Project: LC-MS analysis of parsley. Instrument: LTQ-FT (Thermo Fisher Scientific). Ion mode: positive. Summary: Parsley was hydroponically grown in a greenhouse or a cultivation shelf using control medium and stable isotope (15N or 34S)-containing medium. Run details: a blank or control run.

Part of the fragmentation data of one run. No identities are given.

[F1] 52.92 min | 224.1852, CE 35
178.1140 2
182.8679 100
200.8742 10
207.0315 85
208.0307 15
210.1445 2

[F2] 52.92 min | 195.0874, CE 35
88.9544 11
107.0106 2
110.0837 5
133.0752 9
134.9841 4
137.9972 100
149.1312 3
151.0964 9
154.0153 9
167.1725 2
177.0735 12

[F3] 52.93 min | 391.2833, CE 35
148.9850 100
150.0132 28
166.9809 31
167.9141 12
199.0712 8
213.2400 5
279.2016 6
279.9476 14
306.9372 10
346.2238 13
348.1140 10
350.1750 16
350.9162 20
356.9178 5

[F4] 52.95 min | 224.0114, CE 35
151.9858 4
153.0792 6
165.0051 5
180.1370 2
182.8887 100
200.8354 8
207.0768 87
208.1225 14
209.0063 3

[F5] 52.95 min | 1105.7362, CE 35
945.0676 100
989.3324 23
991.3503 46
1029.7354 44
1077.6125 36
1087.6169 52

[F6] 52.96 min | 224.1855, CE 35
165.1399 2
180.0419 2
182.9593 100
196.1211 2
200.8371 10
207.0439 87
208.1169 13

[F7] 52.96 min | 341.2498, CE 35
106.8712 3
146.8252 3
175.0704 2
211.1663 3
245.1044 2
283.2047 3
285.2924 2
294.9633 4
299.9494 3
305.3084 4
313.3715 2
323.2979 100
324.3506 5

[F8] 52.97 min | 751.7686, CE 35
397.0482 21
474.1514 33
617.5054 8
661.6520 13
663.5178 9
674.2112 24
680.0836 10
705.5070 33
715.6193 10
727.0674 16
732.6234 10
733.5947 100
735.0292 24
749.0573 17

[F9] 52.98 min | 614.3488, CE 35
226.9596 14
256.2848 23
402.8641 12
453.4712 32
536.9810 45
555.0173 13
557.9616 30
567.6788 76
570.3375 15
572.9249 69
578.0385 12
586.7689 81
596.0760 100
597.4225 14

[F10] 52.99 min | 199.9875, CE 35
158.8478 100

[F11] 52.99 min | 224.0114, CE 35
152.0894 3
153.0826 6
164.1100 2
182.9922 100
195.1058 4
196.0923 2
200.8460 13
205.2056 7
207.0832 70
208.1069 10

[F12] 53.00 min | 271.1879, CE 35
95.1028 5
143.1496 5
147.1073 15
161.1102 4
164.8545 5
171.0407 6
182.9760 10
211.0907 8
215.1005 5
225.2007 5
229.8048 20
239.2667 6
242.9857 4
253.2137 100

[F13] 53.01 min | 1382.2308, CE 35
1289.4712 100
1361.5073 35

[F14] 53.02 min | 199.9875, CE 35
158.9932 100

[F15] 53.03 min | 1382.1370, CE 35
1204.6074 17
1345.3000 100

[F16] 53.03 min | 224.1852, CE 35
182.8911 97
196.1994 2
200.8706 7
205.9525 5
207.1000 100
208.0774 6
209.9640 3

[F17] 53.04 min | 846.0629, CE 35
464.7341 13
730.6404 12
743.3013 20
790.7054 20
798.0742 80
799.9742 32
804.4105 100
806.2845 81
810.6226 17
823.9982 22
828.2901 88
830.6681 22

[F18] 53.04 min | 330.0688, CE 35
105.9699 7
187.0541 12
252.1892 5
253.9466 15
255.0320 6
259.3041 6
267.2373 11
272.1865 5
279.3058 8
289.0271 100
293.3679 7
294.1754 9
311.6599 53
327.9265 11

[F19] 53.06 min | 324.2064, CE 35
212.1792 3
268.1738 100

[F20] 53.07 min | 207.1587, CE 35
88.9544 23
132.9680 47
145.0647 33
151.0731 100
189.0685 3

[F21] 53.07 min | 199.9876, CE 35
97.0077 2
157.8852 2
158.8575 100
182.0614 2

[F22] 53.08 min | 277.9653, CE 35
175.1052 29
195.0383 6
218.9504 8
221.1166 8
223.1785 6
231.2365 13
235.2793 100
236.2980 49
237.0831 56
249.2650 12
254.1109 7
255.0162 9
259.2553 36
259.9994 57

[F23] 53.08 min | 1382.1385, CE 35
1317.5482 100
1365.0006 70

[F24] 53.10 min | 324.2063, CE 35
212.1330 3
268.1774 100

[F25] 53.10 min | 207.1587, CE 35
89.0303 23
101.0042 2
106.9813 2
133.0710 55
145.0645 31
151.0767 100
165.9002 2
189.0893 3

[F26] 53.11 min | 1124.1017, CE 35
678.4299 53
778.0349 41
779.1656 22
878.9532 100
880.2538 14
881.1172 31
991.4385 19
992.2200 65
1042.0774 86
1071.3444 31
1082.7629 24
1085.4888 55
1087.8137 21
1097.4388 21

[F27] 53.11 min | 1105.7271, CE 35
1067.5020 35
1078.7219 26
1083.0769 100
1087.3433 62

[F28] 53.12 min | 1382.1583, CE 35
1345.6426 100

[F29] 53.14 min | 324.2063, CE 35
212.1575 3
268.1259 100

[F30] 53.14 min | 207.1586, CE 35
88.9985 24
133.0024 55
145.0508 36
151.0025 100
189.1516 2

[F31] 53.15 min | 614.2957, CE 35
313.2200 26
324.8336 20
337.1797 18
377.2048 12
469.2524 26
535.8279 22
553.3397 63
554.7251 18
559.0291 53
567.8150 20
570.6246 19
571.3826 11
594.5690 14
595.4271 100

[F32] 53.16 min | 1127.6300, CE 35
895.1653 69
965.7717 100

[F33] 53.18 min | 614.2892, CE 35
265.0112 11
389.7748 14
427.3315 10
542.5778 13
569.1218 13
573.1140 20
577.6928 25
578.6616 34
582.9879 13
587.1550 16
590.8936 16
595.8201 69
596.4697 100
602.5334 18

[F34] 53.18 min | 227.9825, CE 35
186.8688 100
210.1376 4

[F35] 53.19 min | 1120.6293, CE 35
989.9331 28
1036.2069 24
1099.9137 49
1102.1965 100

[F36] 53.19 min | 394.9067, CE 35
265.2261 5
322.8376 11
330.2251 5
339.0917 5
341.1906 5
349.2728 7
351.1528 4
353.0401 7
353.9525 21
371.9874 6
374.0231 7
376.2217 33
377.3106 100
386.2668 4

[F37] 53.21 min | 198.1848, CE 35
68.9373 62
80.9905 50
82.9785 88
92.9943 56
95.1010 45
96.9607 100
100.0520 33
106.9738 69
111.1377 26
114.0465 40
121.0192 62
128.0458 32
156.9512 66
180.1282 69

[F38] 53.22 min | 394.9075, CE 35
255.0693 4
265.2834 3
289.1567 4
302.2331 2
316.3893 3
339.2117 3
349.2148 7
352.1840 4
354.2190 11
372.8559 5
376.3251 27
377.1970 100
377.8664 5
383.4568 3

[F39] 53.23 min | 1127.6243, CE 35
923.0688 98
950.6637 34
959.0723 100
959.9265 15
1027.0846 48
1081.9685 60
1091.1614 86
1093.4274 63
1109.2251 60

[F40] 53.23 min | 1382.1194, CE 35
1352.6340 100

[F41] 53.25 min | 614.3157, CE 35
442.2905 20
476.0850 15
485.7466 25
531.9564 15
543.1985 16
553.5888 25
554.8563 25
568.1436 100
571.0263 34
578.0923 16
595.4561 37
596.2287 26
596.8599 17
604.4879 18

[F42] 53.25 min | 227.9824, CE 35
186.9489 100
209.8963 5

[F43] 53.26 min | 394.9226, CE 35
163.1599 6
265.3270 6
306.3011 7
332.3657 9
337.3133 12
349.2581 11
350.1030 6
352.1132 7
358.2241 7
359.1727 10
366.0934 9
367.0650 6
376.2213 14
377.3649 100

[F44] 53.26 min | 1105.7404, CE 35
619.4426 41
839.1453 72
966.4506 100
1061.1034 21
1087.7367 70

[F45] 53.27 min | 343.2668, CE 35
247.1643 4
297.0182 3
299.0561 2
301.9372 6
307.3401 6
324.6546 24
325.3975 100

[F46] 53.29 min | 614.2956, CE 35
356.1622 50
528.3141 25
551.3740 85
567.5491 26
568.2733 30
570.0908 16
573.3489 48
575.6942 32
588.0701 69
590.3058 44
595.2518 34
595.9812 100
596.8355 97
604.8128 55

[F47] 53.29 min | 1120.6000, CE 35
877.9512 17
980.8513 38
989.8820 100

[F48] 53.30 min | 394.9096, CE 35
151.8306 9
215.1318 9
268.7578 15
316.3770 9
322.3141 8
335.3518 9
340.0145 12
349.3268 10
351.0734 12
352.9921 18
354.1283 10
359.1037 12
377.3550 100
389.0947 14

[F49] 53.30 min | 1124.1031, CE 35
878.2889 16
880.3306 84
891.9111 38
992.1677 100
1004.4651 23
1012.1464 59
1042.7954 72
1081.0920 23
1113.8101 69

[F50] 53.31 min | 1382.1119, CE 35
1349.5784 100
1359.9761 55
1361.1096 49

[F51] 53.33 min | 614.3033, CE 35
269.2321 24
357.4140 28
383.2766 29
493.5563 29
495.8499 34
559.3823 36
568.0908 25
570.8251 40
578.1071 27
582.8895 38
586.9849 38
591.4224 46
596.0735 100
597.1577 27

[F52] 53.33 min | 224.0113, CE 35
152.0292 4
153.0621 5
182.9030 100
195.9713 2
200.8003 8
205.2055 5
206.2420 5
207.0842 29
208.1344 12
210.1044 3

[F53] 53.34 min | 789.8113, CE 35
621.6151 31
644.4149 57
675.1929 36
738.0101 47
743.8659 45
745.9457 54
748.5629 100
751.7440 44
753.3375 27
762.4611 26
763.4954 49
767.9625 99
771.1742 50
771.8017 25

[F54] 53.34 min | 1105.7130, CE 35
1058.0750 91
1085.5914 100
1087.3053 66

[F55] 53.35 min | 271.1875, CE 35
121.1508 9
147.1196 8
171.0979 8
175.0955 5
187.1966 5
194.9128 3
208.9916 3
212.8833 3
215.1043 6
227.1392 6
229.2121 13
229.9880 7
250.2995 4
253.2102 100

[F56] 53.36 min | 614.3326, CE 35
280.8633 14
307.2446 13
444.1484 10
476.1897 16
501.8354 19
512.1679 12
568.1384 37
571.8217 14
572.8210 17
578.1581 56
583.6758 27
591.0834 17
595.9290 59
596.8215 100

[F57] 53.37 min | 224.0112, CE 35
152.1765 6
153.1292 5
165.0341 4
182.9736 100
201.0131 9
205.1532 2
206.1672 4
207.0622 24
208.0624 13
211.9173 2

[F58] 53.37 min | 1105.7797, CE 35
1002.5500 56
1025.1458 47
1030.4093 32
1067.0498 44
1077.7996 21
1088.3011 100

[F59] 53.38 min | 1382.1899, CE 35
1198.7942 28
1298.0332 100

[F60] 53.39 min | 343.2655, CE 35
269.3188 2
298.9798 2
302.1752 3
314.3920 15
325.2586 100
